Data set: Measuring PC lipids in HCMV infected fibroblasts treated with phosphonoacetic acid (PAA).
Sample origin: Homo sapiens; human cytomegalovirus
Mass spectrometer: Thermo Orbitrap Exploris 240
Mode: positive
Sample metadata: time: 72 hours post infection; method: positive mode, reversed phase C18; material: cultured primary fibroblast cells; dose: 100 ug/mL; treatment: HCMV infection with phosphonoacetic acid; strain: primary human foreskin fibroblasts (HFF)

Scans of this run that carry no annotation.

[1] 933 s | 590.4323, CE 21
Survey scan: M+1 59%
95.9971|15;102.1276|100;146.9970|16;435.3075|19;560.1716|15;
590.4296|26

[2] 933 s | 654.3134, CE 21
75.9847|19;88.1121|100;89.1153|23;95.8913|23;184.8771|20;
236.9655|21;354.3745|23;426.3269|21;484.1668|22

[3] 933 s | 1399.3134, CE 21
149.1326|8;163.1480|8;392.2643|6;414.4500|6;473.8260|7;
749.7405|6;912.0528|7;978.6774|7;1216.4565|6;1399.3096|100

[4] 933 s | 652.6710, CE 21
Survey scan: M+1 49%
88.1120|100;453.5283|7;565.5620|18;652.6730|37

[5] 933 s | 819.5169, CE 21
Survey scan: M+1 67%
102.1280|97;124.8686|89;329.2236|100;498.0123|100;575.6904|92

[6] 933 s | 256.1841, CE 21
125.1072|1;194.0092|4;256.1840|100

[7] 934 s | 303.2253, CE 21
88.1122|14;101.0716|7;102.1277|100;133.8766|7

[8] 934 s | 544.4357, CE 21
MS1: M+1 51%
66.9901|49;88.1121|52;158.9642|100;221.9218|54;224.0201|60;
227.0835|91;384.4714|56;447.2772|58;448.1723|63;452.3383|59

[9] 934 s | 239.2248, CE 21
76.9421|8;89.0597|13;102.1277|100;130.8689|8

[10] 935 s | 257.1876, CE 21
55.9021|1;57.0698|1;90.0509|1;195.0126|3;257.1875|100

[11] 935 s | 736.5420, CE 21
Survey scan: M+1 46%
102.9234|3;111.1177|4;246.7557|3;495.2673|5;551.3283|13;
607.3898|14;663.4514|17;736.5417|100

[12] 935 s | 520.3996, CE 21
58.0496|100;102.1279|95;109.1433|76;283.1703|82;330.2958|74

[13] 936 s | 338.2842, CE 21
83.0859|6;128.1064|8;181.9507|6;256.2635|88;303.3043|10;
321.3151|17;338.2866|100

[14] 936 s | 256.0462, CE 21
125.1074|9;194.0093|66;256.0461|100

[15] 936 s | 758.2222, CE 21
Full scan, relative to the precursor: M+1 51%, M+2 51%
184.0731|7;281.0515|11;299.0620|32;341.0178|10;355.0702|14;
359.0276|11;415.0368|14;429.0860|15;503.1073|11;758.2208|100

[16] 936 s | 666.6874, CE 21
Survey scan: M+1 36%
102.1276|100;336.6505|5;383.2580|5;509.7553|7;514.9427|5;
540.1775|5;565.5670|15;570.0670|5;610.4021|6;666.6851|22

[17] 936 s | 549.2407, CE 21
95.1055|71;413.2659|100;438.0576|85;455.6967|78

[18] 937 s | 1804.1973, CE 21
176.2098|92;207.2117|98;228.7704|90;246.6198|98;258.4444|88;
293.8487|100;308.9457|89;324.4049|95;1042.5201|99

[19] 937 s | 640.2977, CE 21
68.0701|13;74.0963|15;102.1276|100

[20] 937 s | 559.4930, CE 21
62.0084|53;64.9774|67;81.0526|51;110.9054|56;475.3999|90;
517.4473|100

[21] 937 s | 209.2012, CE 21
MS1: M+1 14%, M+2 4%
149.0233|4;167.0341|1;209.2010|100

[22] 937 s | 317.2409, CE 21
88.9833|7;102.1277|100;208.8901|8;213.0950|7;253.9488|7

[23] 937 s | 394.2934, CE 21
62.9205|54;84.0472|51;100.0084|50;151.0285|52;169.0384|60;
209.1174|100;262.1024|46;394.2963|62

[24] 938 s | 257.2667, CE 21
56.9560|1;88.0760|1;130.1010|1;170.1431|1;173.9766|1;
195.0118|2;196.0057|1;202.0656|1;202.0676|1;257.2668|100

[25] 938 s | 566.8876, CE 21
102.1277|30;158.9643|100;282.2787|55;283.2824|61;300.3089|55;
310.3104|52;311.3146|43;327.3365|31;430.9131|60;512.0137|30

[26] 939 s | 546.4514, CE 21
79.9612|44;90.9988|47;156.1382|100;171.0744|44;191.9970|44;
438.6943|56;466.8537|53

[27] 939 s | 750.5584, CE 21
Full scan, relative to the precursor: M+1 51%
88.1121|100;750.5585|56

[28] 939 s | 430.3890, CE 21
60.0809|11;64.9775|12;156.0344|4;158.9640|100;169.1364|3;
420.3347|4;430.3905|8

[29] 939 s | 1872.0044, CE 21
350.2383|23;355.0700|36;385.3583|24;404.4919|23;968.3599|23;
973.3384|26;1145.1014|24;1214.3898|26;1833.7917|24;1871.9868|100

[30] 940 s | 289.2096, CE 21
88.1121|100;90.0668|12;124.0955|12;167.8330|12;171.0796|14;
233.9176|15;233.9693|13

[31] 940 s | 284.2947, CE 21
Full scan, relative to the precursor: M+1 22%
202.0658|1;284.2948|100

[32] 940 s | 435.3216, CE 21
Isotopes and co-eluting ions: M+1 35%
56.0686|24;99.1286|24;186.2169|24;221.9462|26;224.0876|23;
284.2948|28;435.3266|100

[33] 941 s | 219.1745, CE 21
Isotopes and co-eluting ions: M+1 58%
82.0835|3;82.0984|2;83.9846|3;94.0823|2;113.1234|2;
219.1742|100

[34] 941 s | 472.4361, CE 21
52.9322|42;58.0521|45;61.9520|40;102.1277|100;132.0915|51;
138.9468|48;223.0363|39;363.7520|44;462.5356|44

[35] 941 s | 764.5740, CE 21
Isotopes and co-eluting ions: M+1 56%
102.1276|100;764.5738|40

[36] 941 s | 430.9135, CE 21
51.0820|3;60.0809|5;64.9775|13;91.9492|3;98.9842|5;
130.0302|4;136.8763|3;158.9640|100;159.9864|3;430.9146|15

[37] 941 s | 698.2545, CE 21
86.9193|45;137.8873|38;221.0842|39;239.0955|78;295.1031|77;
369.1227|100;519.7636|53;547.5403|39;673.7162|41;698.2538|96

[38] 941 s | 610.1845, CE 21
164.9466|10;189.1184|9;242.7472|9;299.0612|15;355.0699|83;
484.7938|10;485.8404|9;513.6177|10;537.5367|12;610.1846|100

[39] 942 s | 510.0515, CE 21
102.1278|100;112.8814|86;186.8053|74;317.3346|73;318.9057|77;
495.3211|77

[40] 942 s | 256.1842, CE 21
125.1073|1;194.0093|5;256.1841|100

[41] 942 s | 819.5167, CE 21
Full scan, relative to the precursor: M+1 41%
102.1276|67;128.9769|60;156.1746|100;198.1903|60;244.1922|65;
298.0812|64;325.3896|62;467.6900|62;622.7600|73;786.8434|70

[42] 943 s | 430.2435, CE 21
50.0752|6;60.0809|15;64.9775|14;98.9841|6;158.9639|100;
223.8851|5;402.9153|4;430.2431|34

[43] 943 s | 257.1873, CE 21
71.9333|1;103.0009|1;111.1354|1;156.8387|1;195.0124|2;
257.1877|100

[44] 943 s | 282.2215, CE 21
62.0420|4;71.0369|4;219.2090|4;282.2216|100

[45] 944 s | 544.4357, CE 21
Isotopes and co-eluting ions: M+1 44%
59.0324|79;64.9772|73;81.0422|67;331.6806|78;406.7686|73;
446.8312|100

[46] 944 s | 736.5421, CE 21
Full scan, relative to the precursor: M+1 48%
178.8214|3;358.6817|4;495.2646|7;551.3279|9;607.3884|11;
621.2488|3;663.4540|12;736.5424|100

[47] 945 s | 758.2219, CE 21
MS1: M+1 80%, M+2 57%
149.0449|9;221.0844|8;281.0507|14;299.0625|23;355.0698|13;
359.0286|12;415.0361|14;429.0889|14;503.1078|8;758.2217|100

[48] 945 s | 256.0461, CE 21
125.1072|9;194.0093|66;256.0460|100

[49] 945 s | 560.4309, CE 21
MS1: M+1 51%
64.9774|45;130.0142|38;158.9638|100;170.1544|76;226.7373|38;
267.9644|48;552.0541|38

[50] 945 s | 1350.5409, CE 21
206.8366|81;224.0722|80;631.8904|93;651.8270|87;1089.5845|100

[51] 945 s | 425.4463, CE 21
63.9664|75;74.9608|73;104.8856|75;123.1293|72;151.0290|75;
158.9646|100;172.9163|76;306.8144|77;348.0923|73;367.3697|77

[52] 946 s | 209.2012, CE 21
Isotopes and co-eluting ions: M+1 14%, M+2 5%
149.0234|4;209.2011|100

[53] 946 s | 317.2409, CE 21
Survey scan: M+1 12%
79.8827|10;102.1276|100;139.8871|9;147.1652|11;171.0495|11;
299.1625|11

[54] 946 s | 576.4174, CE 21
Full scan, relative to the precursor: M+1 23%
88.1120|100;102.1279|56;406.1010|13;574.5454|12;576.4152|45

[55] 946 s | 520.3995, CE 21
64.0190|67;89.0599|64;102.1276|100;151.8401|59;166.2116|56

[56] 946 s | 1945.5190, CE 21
281.0507|27;295.1044|15;299.0626|21;355.0697|51;356.0693|21;
359.0271|18;429.0878|35;600.7369|16;1084.7710|13;1945.5114|100

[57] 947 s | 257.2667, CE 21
73.0128|1;87.0046|1;157.0513|1;195.0128|2;196.0052|2;
215.8003|1;257.2667|100

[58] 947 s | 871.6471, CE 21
201.2522|10;209.2013|100;217.1364|12;360.8304|11;375.0584|11;
469.7677|10;642.9394|11

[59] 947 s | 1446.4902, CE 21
179.1859|86;209.8964|85;471.7119|85;486.2287|92;498.0911|88;
728.2188|100;904.7029|81;1062.3782|82;1123.6549|98;1435.4449|98

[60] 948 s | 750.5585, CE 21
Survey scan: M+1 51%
88.1121|100;750.5586|53

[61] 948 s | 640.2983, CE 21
102.1278|100;110.0282|17;127.9520|16;149.8388|15;155.0676|14;
362.8239|17;427.6912|18;434.4193|14

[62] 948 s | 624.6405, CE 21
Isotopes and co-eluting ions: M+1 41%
65.9521|16;88.1120|100;269.8532|17;513.2565|22;530.7972|16;
569.3153|21

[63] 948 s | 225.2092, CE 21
100.1120|83;102.1276|100;203.0853|40;207.1400|10

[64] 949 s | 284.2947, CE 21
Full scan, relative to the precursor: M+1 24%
88.0756|1;284.2944|100

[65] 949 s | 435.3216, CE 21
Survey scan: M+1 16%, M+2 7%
85.9881|24;154.9645|23;203.9471|19;237.2416|26;250.8244|22;
294.0197|27;435.3266|100

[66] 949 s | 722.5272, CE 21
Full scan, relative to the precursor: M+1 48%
120.0007|3;178.8356|2;470.5000|3;495.2648|10;551.3270|30;
607.3885|27;663.4531|31;722.5264|100

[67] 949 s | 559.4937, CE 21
109.8582|48;187.8002|59;229.8163|43;234.2532|43;235.2206|47;
465.2243|49;475.3984|100;517.4481|78

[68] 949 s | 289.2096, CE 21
51.1189|13;73.4667|12;74.7827|12;88.1121|100;100.5086|13;
102.1274|12;138.7155|13;154.7541|14;258.3748|15;261.7230|11

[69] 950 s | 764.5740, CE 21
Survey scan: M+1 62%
102.1276|100;764.5736|40

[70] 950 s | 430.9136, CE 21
60.0808|9;64.9774|14;68.8789|4;78.8978|3;103.8915|4;
158.9639|100;238.0495|4;430.9131|15

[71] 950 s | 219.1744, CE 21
67.0171|2;73.0497|2;111.9200|2;120.0745|2;157.0513|2;
219.1742|100

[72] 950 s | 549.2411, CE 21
70.0668|72;74.0965|100;123.0252|69;156.0297|73;387.2903|76;
424.0443|77

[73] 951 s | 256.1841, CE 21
125.1073|1;194.0092|5;256.1839|100

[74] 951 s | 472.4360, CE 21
71.9263|35;80.9480|35;92.9655|35;92.9932|36;102.1277|100;
109.9617|38

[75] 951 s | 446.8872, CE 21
149.0232|56;174.9379|100;346.0112|41;347.0948|43

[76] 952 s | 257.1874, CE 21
162.1268|1;178.9794|1;195.0130|4;196.0058|1;257.1876|100

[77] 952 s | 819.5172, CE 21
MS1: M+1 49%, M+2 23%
156.1745|100;337.8657|36;471.8645|35;522.3742|37;643.5468|36;
807.8981|38

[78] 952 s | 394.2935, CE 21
71.0856|56;107.9429|58;120.0907|48;127.8292|54;149.0233|65;
150.9622|52;192.1695|46;209.1175|100;258.7763|46;394.2978|91

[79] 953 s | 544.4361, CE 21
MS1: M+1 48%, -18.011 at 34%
77.0517|92;79.0258|82;156.1645|100;354.3114|83

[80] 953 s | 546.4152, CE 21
99.9467|39;118.0012|39;156.1381|100;166.9877|43;244.8843|42;
345.2545|41;368.3266|40;406.9879|49;499.4747|46

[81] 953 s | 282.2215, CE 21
87.9200|4;103.9917|4;138.1596|4;169.1475|5;282.2216|100

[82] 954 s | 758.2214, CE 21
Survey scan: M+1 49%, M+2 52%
149.0447|10;281.0505|19;299.0618|29;341.0187|10;355.0705|10;
359.0293|18;415.0373|13;429.0887|12;503.1062|9;758.2221|100

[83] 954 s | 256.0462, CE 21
125.1071|8;174.1059|7;194.0092|47;256.0460|100

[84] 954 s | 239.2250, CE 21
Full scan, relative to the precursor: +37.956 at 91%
91.8858|8;102.1277|100;133.0643|11;185.1517|9

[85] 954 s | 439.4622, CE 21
63.0497|74;97.9774|100;122.9710|88;174.8628|79;383.9456|96

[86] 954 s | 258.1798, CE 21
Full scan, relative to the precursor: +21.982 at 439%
52.0539|3;60.9220|3;69.9178|4;73.1020|4;185.9152|3;
196.0052|7;244.0780|3;258.1791|100

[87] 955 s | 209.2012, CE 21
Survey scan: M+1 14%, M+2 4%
149.0233|5;167.0337|1;209.2010|100

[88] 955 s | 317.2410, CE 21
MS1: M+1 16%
102.1277|100;153.1408|9;286.0501|8

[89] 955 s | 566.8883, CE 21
158.9640|80;282.2789|69;283.2828|88;299.3051|58;300.3087|100;
310.3102|71;311.3150|61;328.3403|58;430.9115|64;511.6085|40

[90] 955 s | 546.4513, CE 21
95.0408|46;123.9451|50;156.1385|100;192.7727|46;341.1418|43;
479.4966|47

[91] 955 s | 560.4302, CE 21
158.9642|73;170.1543|100;255.2789|45;260.0537|53;277.9976|51;
349.2453|57

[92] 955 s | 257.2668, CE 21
96.8734|1;110.9501|1;159.0491|1;160.9044|1;163.1982|1;
195.0128|3;196.0048|1;257.2669|100

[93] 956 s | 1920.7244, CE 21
172.1042|90;187.2013|100;200.2595|83;266.0616|88;695.2185|94;
716.8137|88;758.3433|95;1081.7297|93

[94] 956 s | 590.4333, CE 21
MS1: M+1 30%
102.1277|100;117.0543|16;323.9808|15;588.5462|15;590.4260|28

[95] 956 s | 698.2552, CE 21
94.1303|24;149.0448|28;225.0434|49;239.0948|43;295.1040|63;
299.0634|26;369.1205|34;521.7939|25;642.7522|23;698.2561|100

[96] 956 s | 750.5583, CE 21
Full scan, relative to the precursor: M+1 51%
88.1120|100;750.5582|60

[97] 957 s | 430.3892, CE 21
60.0808|7;64.9775|7;158.9640|100;283.1252|4;311.2965|4;
430.3893|9

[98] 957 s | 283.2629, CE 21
63.0963|7;89.0048|6;89.0597|8;94.0060|6;133.0861|8;
145.9008|6;185.1749|7;274.1066|7;283.2627|100

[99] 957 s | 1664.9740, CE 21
165.0419|52;165.9566|56;202.0887|100;228.2573|59;337.1855|53;
624.8782|61;664.5806|53;1280.9116|71;1364.6066|66;1490.1497|53

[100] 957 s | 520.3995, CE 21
68.0132|74;74.0966|88;95.0730|73;102.1279|88;139.0537|93;
239.8372|91;264.3307|100;316.7654|72
